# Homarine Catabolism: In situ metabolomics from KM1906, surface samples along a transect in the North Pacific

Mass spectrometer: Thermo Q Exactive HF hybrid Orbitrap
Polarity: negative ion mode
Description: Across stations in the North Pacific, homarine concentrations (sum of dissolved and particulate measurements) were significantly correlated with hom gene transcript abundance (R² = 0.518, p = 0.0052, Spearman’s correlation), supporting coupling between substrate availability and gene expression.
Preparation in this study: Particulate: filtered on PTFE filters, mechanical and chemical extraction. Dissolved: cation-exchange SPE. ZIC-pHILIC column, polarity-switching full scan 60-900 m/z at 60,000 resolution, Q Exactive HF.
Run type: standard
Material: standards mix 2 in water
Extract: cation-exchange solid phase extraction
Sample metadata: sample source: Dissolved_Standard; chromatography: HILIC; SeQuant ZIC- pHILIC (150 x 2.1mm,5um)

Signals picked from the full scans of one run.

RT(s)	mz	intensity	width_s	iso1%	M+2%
1136	198.078	6.1e4	10	-	-
1136	123.019	5.8e4	6	-	-
1137	96.976	4.1e5	5	-	-
1137	170.027	5.6e4	9	-	-
1137	175.024	5.5e4	7	-	-
1137	458.840	5.5e4	12	-	-
1138	228.871	1.4e5	77	-	-
1138	95.975	8.0e4	47	-	-
1138	120.971	7.9e4	24	-	-
1139	122.035	2.4e5	7	-	-
1139	134.035	2.4e5	11	-	-
1139	66.009	1.6e5	17	-	-
1139	97.040	1.0e5	8	-	-
1139	166.061	8.7e4	13	-	-
1139	116.024	8.0e4	8	-	-
1139	61.017	7.1e4	6	-	-
1139	146.035	6.8e4	6	-	-
1139	407.902	6.6e4	31	-	-
1139	128.034	6.3e4	11	-	-
1139	314.887	6.0e4	25	-	-
1139	339.200	5.9e4	17	-	-
1139	165.077	5.9e4	16	-	-
1139	139.050	5.4e4	6	-	-
1140	96.976	4.2e5	16	-	-
1140	107.024	1.6e5	5	-	-
1140	116.079	7.5e4	38	-	-
1140	116.034	6.0e4	13	-	-
1140	211.912	5.3e4	9	-	-
1141	92.024	2.5e5	4	-	-
1141	96.056	6.5e4	12	-	-
1141	380.863	5.7e4	12	-	-
1141	162.893	5.5e4	8	-	-
1141	201.113	5.4e4	11	-	-
1142	172.142	6.6e4	8	-	-
1142	236.870	6.5e4	21	-	-
1142	164.035	5.4e4	14	-	-
1142	285.244	5.3e4	7	-	-
1143	314.858	5.9e4	8	-	-
1144	118.008	5.6e4	10	-	-
1144	205.071	5.3e4	5	-	-
